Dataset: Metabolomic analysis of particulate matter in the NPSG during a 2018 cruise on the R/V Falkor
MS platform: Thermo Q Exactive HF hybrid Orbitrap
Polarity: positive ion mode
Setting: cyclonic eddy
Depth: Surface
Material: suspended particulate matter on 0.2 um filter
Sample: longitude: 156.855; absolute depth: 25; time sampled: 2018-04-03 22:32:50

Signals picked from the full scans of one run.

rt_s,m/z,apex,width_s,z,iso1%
687,110.009,3.7e4,16,-,-
688,90.526,4.9e4,20,-,-
688,152.082,3.7e4,16,-,-
689,201.035,5.0e4,10,-,-
689,113.096,4.5e4,69,-,-
689,249.185,4.3e4,10,-,-
690,227.082,1.4e5,11,-,-
690,186.055,5.4e4,7,-,-
690,259.118,4.2e4,10,-,-
690,184.105,4.1e4,8,-,-
690,390.212,3.9e4,20,-,-
690,221.117,3.9e4,6,-,-
690,232.191,3.9e4,43,-,-
690,439.995,3.8e4,8,-,-
690,310.311,4.1e4,8,-,-
690,134.999,3.6e4,7,-,-
691,187.144,6.4e4,32,-,-
692,251.164,5.7e4,29,-,-
692,216.086,5.3e4,115,-,-
692,207.138,4.6e4,23,-,-
692,267.062,4.5e4,7,-,-
692,198.149,4.3e4,48,-,-
692,167.013,4.2e4,5,-,-
694,318.112,5.2e4,97,-,-
695,197.995,4.6e4,110,-,-
695,91.543,4.1e4,27,-,-
696,418.244,3.9e4,23,-,-
697,173.031,6.5e4,19,-,-
697,112.051,6.1e4,167,-,-
697,374.218,5.3e4,27,-,-
698,251.128,4.8e4,38,-,-
698,175.112,4.7e4,12,-,-
698,396.037,4.3e4,28,-,-
699,115.557,5.7e4,12,-,-
699,329.965,4.6e4,9,-,-
699,227.212,4.0e4,22,-,-
699,173.117,3.7e4,18,-,-
699,316.000,5.1e4,17,-,-
700,172.133,4.4e4,37,-,-
701,237.987,2.1e5,206,-,-
701,157.980,1.0e5,207,-,-
701,238.988,9.2e4,88,-,-
701,140.082,6.9e4,47,-,-
701,196.097,6.5e4,82,-,-
701,171.959,6.3e4,94,-,-
701,232.984,6.2e4,87,-,-
701,113.071,6.1e4,93,-,-
701,165.114,5.7e4,90,-,-
701,108.081,5.7e4,37,-,-
701,143.107,5.4e4,6,-,-
701,147.117,5.2e4,54,-,-
701,152.047,5.2e4,37,-,-
701,184.105,5.1e4,14,-,-
701,119.069,4.7e4,41,-,-
701,137.060,4.6e4,23,-,-
701,214.144,4.6e4,53,-,-
701,313.144,4.6e4,67,-,-
701,225.123,4.3e4,14,-,-
701,203.092,4.3e4,11,-,-
701,232.119,4.2e4,10,-,-
702,85.065,5.9e4,155,-,-
702,191.107,4.7e4,24,-,-
703,134.999,5.7e4,7,-,-
703,199.133,5.7e4,101,-,-
703,311.185,4.7e4,30,-,-
703,225.149,4.7e4,100,-,-
703,336.326,4.2e4,13,-,-
703,99.041,4.1e4,36,-,-
704,233.915,9.6e4,204,-,-
704,143.011,8.4e4,215,-,-
704,185.154,4.9e4,38,-,-
704,88.040,3.9e4,7,-,-
705,91.543,6.4e4,19,-,-
705,140.067,5.4e4,116,-,-
705,366.213,5.1e4,44,-,-
705,313.165,4.0e4,13,-,-
705,85.077,3.9e4,7,-,-
706,96.958,5.6e4,102,-,-
706,207.102,5.4e4,14,-,-
706,98.978,4.5e4,23,-,-
707,122.072,7.9e4,121,-,-
707,147.077,4.6e4,5,-,-
707,112.087,4.4e4,11,-,-
707,87.056,3.9e4,23,-,-
708,127.112,4.7e4,46,-,-
708,228.159,3.8e4,7,-,-
709,83.050,4.1e4,75,-,-
709,153.128,5.0e4,25,-,-
709,354.978,4.0e4,8,-,-
710,173.993,1.0e5,207,-,-
710,285.093,5.7e4,10,-,-
710,394.244,5.0e4,66,-,-
710,286.165,4.5e4,16,-,-
711,182.045,3.8e4,15,-,-
712,110.009,5.3e4,76,-,-
712,167.071,5.2e4,20,-,-
712,93.041,4.7e4,11,-,-
712,280.176,4.7e4,22,-,-
712,173.081,4.6e4,53,-,-
712,116.118,4.1e4,5,-,-
712,275.149,3.9e4,5,-,-
713,130.933,3.9e4,13,-,-
714,390.212,5.5e4,13,-,-
714,398.968,5.0e4,99,-,-
714,272.150,4.2e4,36,-,-
714,241.004,4.0e4,30,-,-
714,184.105,4.0e4,13,-,-
716,74.033,4.0e4,6,-,-
717,332.171,4.8e4,39,-,-
717,224.128,4.2e4,33,-,-
717,304.212,3.8e4,21,-,-
717,259.118,3.6e4,29,-,-
717,203.092,3.6e4,14,-,-
718,220.118,4.6e4,59,-,-
719,310.311,4.2e4,35,-,-
719,99.532,3.7e4,8,-,-
720,382.244,5.9e4,113,-,-
720,438.998,4.5e4,41,-,-
720,198.149,4.2e4,52,-,-
720,152.082,4.2e4,11,-,-
720,87.056,4.1e4,12,-,-
720,175.112,4.0e4,15,-,-
720,500.949,3.7e4,22,-,-
721,147.077,3.6e4,9,-,-
722,374.218,4.6e4,28,-,-
722,207.138,3.6e4,12,-,-
722,502.916,3.6e4,10,-,-
722,236.149,3.6e4,11,-,-
723,70.066,7.4e4,70,-,-
723,353.982,4.6e4,7,-,-
723,106.066,4.1e4,8,-,-
723,396.037,4.0e4,27,-,-
723,226.108,3.8e4,26,-,-
724,329.964,4.8e4,47,-,-
724,99.041,4.3e4,72,-,-
724,116.119,4.0e4,18,-,-
725,165.064,1.3e5,95,-,-
725,223.987,6.4e4,174,-,-
725,142.123,4.1e4,18,-,-
725,222.149,3.6e4,13,-,-
726,241.004,4.5e4,33,-,-
728,142.054,2.5e5,213,-,-
728,233.981,8.0e4,45,-,-
728,214.144,4.6e4,18,-,-
728,228.160,3.6e4,11,-,-
729,239.985,9.0e4,192,-,-
729,251.128,5.0e4,54,-,-
729,127.112,4.7e4,70,-,-
729,130.933,4.7e4,20,-,-
729,253.965,3.9e4,5,-,-
729,394.007,3.6e4,9,-,-
732,100.113,7.8e4,179,-,-
732,167.071,5.2e4,13,-,-
732,299.149,4.7e4,16,-,-
732,119.069,4.2e4,10,-,-
732,105.954,3.8e4,11,-,-
732,85.077,3.6e4,11,-,-
733,88.076,2.3e5,224,-,-
733,141.000,4.6e4,31,-,-
733,187.144,4.1e4,8,-,-
733,272.186,4.0e4,19,-,-
733,542.941,3.7e4,9,-,-
733,97.040,3.6e4,18,-,-
734,116.989,5.4e4,41,-,-
734,167.143,4.8e4,73,-,-
734,418.244,4.5e4,31,-,-
735,276.181,8.9e4,216,-,-
735,338.218,5.0e4,64,-,-
735,352.233,4.9e4,78,-,-
735,390.212,4.6e4,26,-,-
735,232.191,4.1e4,29,-,-
735,93.041,3.7e4,19,-,-
736,286.165,4.2e4,9,-,-
736,337.205,4.0e4,29,-,-
737,225.208,5.5e4,104,-,-
737,207.138,3.7e4,16,-,-
738,142.048,4.6e4,26,-,-
738,241.155,4.0e4,20,-,-
738,108.081,3.7e4,25,-,-
738,182.078,6.7e4,159,-,-
738,420.259,5.4e4,22,-,-
738,439.995,5.3e4,59,-,-
738,136.076,4.4e4,51,-,-
738,280.176,4.4e4,21,-,-
738,227.212,4.2e4,19,-,-
738,295.191,4.2e4,14,-,-
739,98.995,7.2e4,208,-,-
739,167.154,5.0e4,74,-,-
740,115.123,6.6e4,117,-,-
740,239.164,5.2e4,104,-,-
740,152.082,4.4e4,38,-,-
740,253.965,3.8e4,4,-,-
740,100.087,3.7e4,13,-,-
741,195.975,6.5e4,129,-,-
741,366.213,5.5e4,15,-,-
741,350.181,5.1e4,66,-,-
741,122.689,5.0e4,66,-,-
741,140.082,4.8e4,15,-,-
741,261.134,4.4e4,13,-,-
741,278.212,3.6e4,9,-,-
743,197.995,4.5e4,33,-,-
743,294.155,4.3e4,69,-,-
744,316.000,4.3e4,30,-,-
744,139.087,4.1e4,21,-,-
744,191.107,4.1e4,20,-,-
745,167.071,4.5e4,11,-,-
747,287.149,3.8e4,33,-,-
748,173.117,4.4e4,36,-,-
748,503.913,4.1e4,13,-,-
748,225.124,3.6e4,17,-,-
749,85.077,6.1e4,21,-,-
749,147.117,4.9e4,49,-,-
749,90.056,4.9e4,73,-,-
749,187.144,4.3e4,14,-,-
751,122.072,5.7e4,56,-,-
751,143.107,3.7e4,13,-,-
752,124.004,8.0e4,207,-,-
752,183.033,6.8e4,54,-,-
752,115.059,3.6e4,9,-,-
752,279.159,3.6e4,5,-,-
752,249.185,3.6e4,12,-,-
754,142.048,4.6e4,16,-,-
755,130.933,4.5e4,37,-,-
755,123.394,4.0e4,34,-,-
756,172.097,3.6e4,5,-,-
757,153.033,9.3e4,215,-,-
757,183.035,5.7e4,28,-,-
757,143.003,4.8e4,39,-,-
757,390.212,4.2e4,17,-,-
757,318.155,3.6e4,8,-,-
758,140.082,4.6e4,13,-,-
758,115.557,4.6e4,65,-,-
758,130.967,4.3e4,21,-,-
758,147.077,3.9e4,8,-,-
758,114.956,1.1e5,161,-,-
758,176.026,6.6e4,171,-,-
758,420.259,6.0e4,32,-,-
758,332.170,4.8e4,11,-,-
758,153.128,4.5e4,53,-,-
758,214.144,4.2e4,30,-,-
758,374.218,4.2e4,14,-,-
758,119.069,3.9e4,35,-,-
759,216.006,9.0e4,56,-,-
759,116.989,6.8e4,8,-,-
759,172.133,6.1e4,73,-,-
759,84.056,4.9e4,110,-,-
759,253.180,4.6e4,66,-,-
759,113.096,4.6e4,33,-,-
759,216.123,3.9e4,11,-,-
759,140.107,3.7e4,24,-,-
759,247.167,3.7e4,9,-,-
760,269.035,9.7e4,170,-,-
760,221.023,8.8e4,205,-,-
760,403.135,7.0e4,9,-,-
760,105.954,4.0e4,28,-,-
760,232.118,3.9e4,8,-,-
760,500.949,3.9e4,5,-,-
760,275.149,3.7e4,24,-,-
761,152.036,7.0e4,121,-,-
761,106.038,5.4e4,94,-,-
761,167.013,5.1e4,85,-,-
762,199.006,1.4e5,207,-,-
763,231.983,2.3e5,207,-,-
763,190.957,9.1e4,165,-,-
763,328.978,5.9e4,153,-,-
763,227.212,4.7e4,17,-,-
763,241.155,4.6e4,29,-,-
763,261.133,4.1e4,35,-,-
764,102.128,5.7e4,135,-,-
764,154.123,5.4e4,33,-,-
764,311.186,5.2e4,58,-,-
764,117.103,4.1e4,9,-,-
764,87.056,4.0e4,24,-,-
765,313.143,3.9e4,24,-,-
766,134.999,4.6e4,6,-,-
766,335.189,4.2e4,13,-,-
767,394.244,5.2e4,25,-,-
767,137.056,4.4e4,23,-,-
767,132.966,6.7e4,38,-,-
767,197.995,4.2e4,11,-,-
767,159.117,3.8e4,13,-,-
768,167.047,1.8e5,211,-,-
768,149.133,4.1e4,15,-,-
768,93.041,3.8e4,27,-,-
768,279.159,3.7e4,9,-,-
769,123.112,3.9e4,5,-,-
769,390.249,3.7e4,10,-,-
770,454.961,4.7e4,25,-,-
770,207.102,4.5e4,17,-,-
770,191.107,4.3e4,15,-,-
770,119.036,3.8e4,14,-,-
770,352.233,3.8e4,17,-,-
771,334.223,5.4e4,117,-,-
771,418.244,3.7e4,9,-,-
773,120.033,4.6e4,66,-,-
773,280.176,4.0e4,17,-,-
774,182.024,1.0e5,157,-,-
774,290.269,5.1e4,12,-,-
774,175.112,4.9e4,25,-,-
774,199.181,4.2e4,5,-,-
775,118.123,6.0e4,112,-,-
775,97.040,4.4e4,11,-,-
775,366.212,4.4e4,8,-,-
775,167.071,4.3e4,6,-,-
775,360.238,4.1e4,6,-,-
775,325.201,3.6e4,22,-,-
776,140.082,4.9e4,5,-,-
776,202.108,3.7e4,11,-,-
777,131.082,5.5e4,55,-,-
777,152.047,4.0e4,18,-,-
778,119.069,4.2e4,7,-,-
779,140.997,6.3e4,127,-,-
779,203.150,6.0e4,11,-,-
779,199.133,4.6e4,32,-,-
779,197.995,4.1e4,6,-,-
779,264.181,3.8e4,9,-,-
781,369.051,1.0e5,21,-,-
781,235.913,8.7e4,239,-,-
781,160.097,3.7e4,30,-,-
781,90.056,3.7e4,15,-,-
782,341.196,5.9e4,212,-,-
782,128.019,4.0e4,15,-,-
782,220.118,3.9e4,9,-,-
784,243.978,9.0e4,7,-,-
784,226.976,5.0e4,5,-,-
784,143.107,4.2e4,24,-,-
785,170.089,8.6e4,108,-,-
785,286.967,7.5e4,17,-,-
785,277.199,3.7e4,14,-,-
787,292.014,2.6e5,58,-,-
787,245.139,5.8e4,115,-,-
787,137.060,4.6e4,73,-,-
787,313.165,4.5e4,23,-,-
787,177.091,4.3e4,9,-,-
787,246.028,1.6e5,43,-,-
787,205.001,1.3e5,47,-,-
787,213.112,1.1e5,268,-,-
787,249.185,5.4e4,14,-,-
787,223.012,4.7e4,5,-,-
787,284.295,4.4e4,7,-,-
787,228.131,4.1e4,11,-,-
787,172.097,4.0e4,6,-,-
788,139.112,1.5e5,429,-,-
788,96.081,6.6e4,54,-,-
788,178.123,4.4e4,102,-,-
789,251.916,6.5e4,27,-,-
789,278.969,6.5e4,5,-,-
789,251.128,5.7e4,16,-,-
789,147.984,5.3e4,157,-,-
790,173.081,4.9e4,44,-,-
792,111.040,2.4e5,35,-,-
792,513.894,1.4e5,27,-,-
792,135.032,1.2e5,21,-,-
792,134.027,1.0e5,20,-,-
792,464.877,8.8e4,27,-,-
792,223.133,8.7e4,153,-,-
792,813.905,7.9e4,21,-,-
792,219.978,7.1e4,42,-,-
792,226.180,6.5e4,60,-,-
792,64.017,5.2e4,11,-,-
793,510.847,2.3e5,31,-,-
793,700.859,2.2e5,23,1,36
793,103.051,2.1e5,28,-,-
793,585.862,1.9e5,25,-,-
793,369.955,1.9e5,23,-,-
793,575.977,1.7e5,16,-,-
793,369.943,1.5e5,25,-,-
793,535.896,1.4e5,23,-,-
793,598.893,1.2e5,23,-,-
793,145.986,1.1e5,638,-,-
793,823.990,1.1e5,15,-,-
793,280.958,1.0e5,36,-,-
793,678.887,9.6e4,20,-,-
793,626.889,8.8e4,25,-,-
793,655.832,8.6e4,30,-,-
793,512.844,7.8e4,31,-,-
793,345.989,7.8e4,19,-,-
793,264.014,7.7e4,40,-,-
793,179.010,7.2e4,23,-,-
793,381.971,7.2e4,40,-,-
793,115.557,5.7e4,71,-,-
793,184.073,5.1e4,13,-,-
793,487.895,5.0e4,6,-,-
794,483.899,1.4e5,21,-,-
794,460.983,1.3e5,17,-,-
794,765.495,1.2e5,13,1,75
794,269.926,7.5e4,25,-,-
794,563.893,7.3e4,18,-,-
794,424.895,7.2e4,39,-,-
794,512.879,6.7e4,11,-,-
794,701.955,6.5e4,7,-,-
795,568.836,1.8e5,30,1,41
795,232.991,1.4e5,23,-,-
795,436.879,1.4e5,41,-,-
795,587.859,1.2e5,24,-,-
795,270.975,1.1e5,22,-,-
795,584.814,1.1e5,26,-,-
795,817.850,9.1e4,23,-,-
795,60.058,8.6e4,44,-,-
795,798.824,7.8e4,23,-,-
